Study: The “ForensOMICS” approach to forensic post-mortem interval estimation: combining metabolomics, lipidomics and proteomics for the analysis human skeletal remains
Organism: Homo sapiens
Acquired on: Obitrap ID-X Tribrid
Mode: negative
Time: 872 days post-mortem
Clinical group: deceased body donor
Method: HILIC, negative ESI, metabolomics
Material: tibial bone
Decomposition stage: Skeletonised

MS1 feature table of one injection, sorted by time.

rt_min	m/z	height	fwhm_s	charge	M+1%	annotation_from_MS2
1.51	394.261	6.5e5	9	1	22
1.55	559.344	4.8e5	8	1	40
1.59	367.242	1.2e6	8	-	-
1.59	359.206	5.2e5	9	1	18
1.59	369.239	4.3e5	8	1	22
1.60	445.258	1.8e6	8	1	23
1.60	412.121	3.6e5	8	-	-
1.63	499.326	1.0e6	5	1	31
1.64	695.242	3.5e5	3	1	29
1.64	745.238	3.4e5	3	1	40
1.65	362.968	4.7e6	4	1	8
1.65	394.974	9.0e5	4	1	7
1.65	459.219	3.3e5	2	-	-
1.65	441.209	3.1e5	4	-	-
1.66	412.964	7.5e6	5	1	9
1.66	368.975	3.0e6	5	1	8
1.66	443.224	1.2e6	2	1	17
1.66	365.208	9.0e5	4	1	23
1.66	693.207	6.5e5	3	-	-
1.66	397.219	3.9e5	12	1	26
1.66	445.240	3.0e5	2	-	-
1.67	659.471	1.5e6	3	1	43
1.67	657.455	9.5e5	4	1	43
1.67	743.205	8.1e5	4	1	27
1.67	661.486	6.2e5	3	1	34
1.67	370.258	5.7e5	5	1	21
1.67	355.247	5.2e5	7	-	-
1.67	377.232	5.0e5	6	1	23
1.67	675.466	5.0e5	4	1	32
1.67	369.226	4.9e5	6	-	-
1.67	375.217	4.3e5	5	1	22
1.67	653.424	4.2e5	5	1	53
1.67	466.352	4.1e5	5	1	34
1.67	673.450	3.9e5	4	1	37
1.67	395.242	3.6e5	6	1	20
1.67	481.315	3.4e5	8	1	35
1.67	393.227	3.1e5	6	1	25
1.68	637.430	1.2e6	4	1	33
1.68	357.263	8.4e5	7	1	20	C20H37O5-
1.68	655.440	7.7e5	5	1	38
1.68	353.232	6.7e5	8	-	-	C20H33O5-
1.68	635.414	4.1e5	5	1	50
1.68	373.202	3.5e5	5	1	17
1.68	355.211	3.4e5	4	-	-
1.68	371.242	3.2e5	6	-	-
1.68	356.245	3.1e5	9	-	-
1.69	639.445	1.1e6	10	1	37
1.69	418.971	3.3e5	6	-	-
1.70	462.961	1.6e6	4	1	14
1.70	643.474	5.7e5	8	1	37
1.70	392.227	5.0e5	5	-	-
1.70	512.958	4.6e5	5	-	-
1.70	426.284	3.4e5	7	1	19
1.70	381.263	3.4e5	8	-	-
1.71	379.247	3.4e5	7	1	28
1.71	476.977	3.2e5	6	-	-
1.72	397.275	3.8e5	5	-	-
1.73	641.461	3.5e6	9	1	37
1.73	354.232	5.6e5	6	-	-
1.73	649.448	4.2e5	5	1	37
1.73	357.207	3.1e5	9	-	-
1.74	666.058	2.4e6	6	1	46
1.74	355.228	1.9e6	5	1	20
1.74	357.244	9.8e5	6	1	23
1.74	483.331	9.8e5	8	-	-	C27H47O7-
1.74	440.300	4.9e5	7	1	24
1.76	371.279	1.9e6	8	1	23	C21H39O5-
1.76	621.434	1.3e6	15	1	46
1.76	387.273	1.2e6	7	1	31
1.76	399.273	4.7e5	6	-	-
1.76	421.278	3.3e5	6	-	-
1.76	633.453	3.0e5	6	-	-
1.77	377.193	5.2e5	7	1	23
1.77	465.320	4.8e5	14	1	27
1.77	595.420	4.1e5	10	-	-
1.78	359.222	6.9e5	13	-	-
1.78	374.253	4.4e5	9	1	23
1.78	588.896	4.2e5	6	-	-
1.78	369.263	4.0e5	11	-	-
1.78	567.352	3.4e5	9	1	48
1.79	452.921	8.3e5	7	-	-
1.79	619.418	7.4e5	10	1	39
1.80	384.933	1.0e6	6	-	-
1.80	579.425	8.3e5	11	-	-
1.80	421.180	5.4e5	6	1	19
1.80	520.908	5.3e5	7	-	-
1.81	597.435	1.0e6	21	-	-
1.81	383.240	7.3e5	6	-	-
1.81	703.150	3.4e5	6	1	34
1.82	353.193	1.5e6	7	1	27
1.82	421.224	4.5e5	7	1	28
1.82	427.304	4.1e5	13	-	-
1.82	551.357	4.0e5	9	-	-
1.83	447.196	2.1e6	7	1	20
1.83	567.176	8.0e5	6	1	22
1.83	361.237	6.8e5	21	-	-	C22H33O4-
1.83	583.171	5.1e5	6	1	23
1.83	635.163	5.0e5	6	1	22
1.83	426.321	3.6e5	11	-	-
1.83	489.168	3.2e5	6	-	-
1.83	463.170	3.1e5	7	-	-
1.83	671.410	3.0e5	6	-	-
1.84	363.214	8.2e6	9	1	22
1.84	379.208	6.8e6	8	1	22
1.84	431.201	3.1e6	6	1	26
1.84	629.438	2.5e6	10	1	44
1.84	361.198	1.6e6	8	1	20
1.84	645.433	1.2e6	9	1	47
1.84	499.188	1.1e6	7	1	24
1.84	587.430	1.1e6	11	-	-
1.84	603.424	1.0e6	10	1	44
1.84	515.183	9.7e5	7	1	33
1.84	565.445	7.7e5	10	-	-
1.84	611.427	7.6e5	9	1	35
1.84	627.423	6.5e5	9	-	-
1.84	405.185	5.7e5	7	1	22
1.84	563.430	4.8e5	10	1	44
1.84	580.427	3.8e5	10	-	-
1.84	598.438	3.7e5	18	-	-
1.85	614.446	7.8e5	10	-	-
1.85	429.185	7.0e5	7	1	26
1.85	697.425	6.5e5	8	1	55
1.85	681.430	6.1e5	7	1	46
1.85	599.450	5.9e5	9	1	34
1.85	679.414	3.2e5	5	1	42
1.86	517.199	9.0e5	4	1	21
1.86	585.186	3.9e5	7	1	34
1.86	647.449	2.0e6	10	1	40
1.86	449.211	1.8e6	5	1	24
1.86	624.454	1.5e6	26	-	-
1.86	632.457	1.5e6	11	-	-
1.86	433.216	1.0e6	6	1	30
1.86	699.441	8.9e5	9	1	43
1.86	366.233	7.5e5	14	1	22
1.86	395.182	5.0e5	7	-	-
1.86	683.445	4.1e5	9	1	46
1.86	715.436	3.7e5	7	1	40
1.86	447.175	3.7e5	6	1	23
1.86	767.427	3.6e5	4	1	40
1.87	501.204	4.1e5	5	1	37
1.91	605.440	3.5e6	26	1	39
1.91	613.443	1.9e6	10	-	-	C36H62NaO6-
1.91	615.459	1.8e6	10	-	-
1.91	583.455	6.5e5	10	1	41
1.91	588.433	4.3e5	12	-	-
1.92	591.461	5.8e6	10	1	40	C36H63O6-
1.92	589.445	3.8e6	10	1	38	C36H61O6-
1.92	567.461	5.7e5	9	1	37
1.93	386.235	6.6e5	6	1	22
1.94	625.466	5.1e6	13	1	40
1.94	631.454	3.6e6	10	-	-
1.94	444.331	4.1e5	10	-	-
1.94	643.493	3.0e5	14	-	-
1.95	616.462	8.0e5	10	-	-
1.96	365.229	3.5e6	15	-	-
1.96	622.467	4.7e5	12	-	-
1.96	455.336	4.6e5	12	1	32
1.96	657.470	4.0e5	12	-	-
1.96	601.449	3.9e5	7	1	40
1.96	655.454	3.7e5	12	1	38
1.97	393.299	5.8e5	9	1	25
1.98	607.456	9.9e6	22	1	43	C36H63O7-
1.98	593.477	6.8e6	10	1	37
1.98	610.474	4.7e6	26	-	-
1.98	649.464	4.4e6	6	1	42
1.98	659.486	5.6e5	8	1	48
1.98	665.438	5.4e5	5	1	41
1.98	467.336	5.3e5	7	1	26
1.98	701.456	5.1e5	7	1	42
1.99	611.486	1.3e7	6	1	39
1.99	627.482	1.1e7	6	1	39
1.99	381.224	7.1e6	14	1	22
1.99	633.469	4.2e6	7	1	39
1.99	489.276	2.9e6	5	1	34
1.99	617.475	1.9e6	7	1	44
1.99	619.459	1.3e6	5	1	33
1.99	397.198	6.5e5	12	-	-
1.99	717.451	6.2e5	5	1	36
1.99	603.464	6.0e5	7	1	36
1.99	637.500	4.6e5	6	-	-
1.99	429.295	3.7e5	5	1	36
1.99	638.502	3.6e5	7	-	-
1.99	410.326	3.5e5	15	1	33
1.99	398.214	3.2e5	7	1	27
1.99	371.195	3.2e5	7	-	-
1.99	359.242	3.1e5	7	-	-
2.00	645.510	1.3e6	7	1	47
2.00	363.252	1.0e6	10	1	25
2.00	653.442	4.4e5	7	1	46
2.00	640.475	3.3e5	8	-	-
2.01	703.471	7.1e5	6	-	-
2.01	362.236	5.7e5	5	1	20
2.01	661.502	5.0e5	7	1	52
2.01	651.459	4.3e5	5	1	48
2.02	613.502	2.2e7	6	1	39
2.02	635.484	5.7e6	6	1	39
2.02	581.440	2.2e6	21	-	-
2.02	624.482	7.8e5	9	-	-
2.02	606.483	6.1e5	7	-	-
2.02	687.476	5.3e5	7	1	52
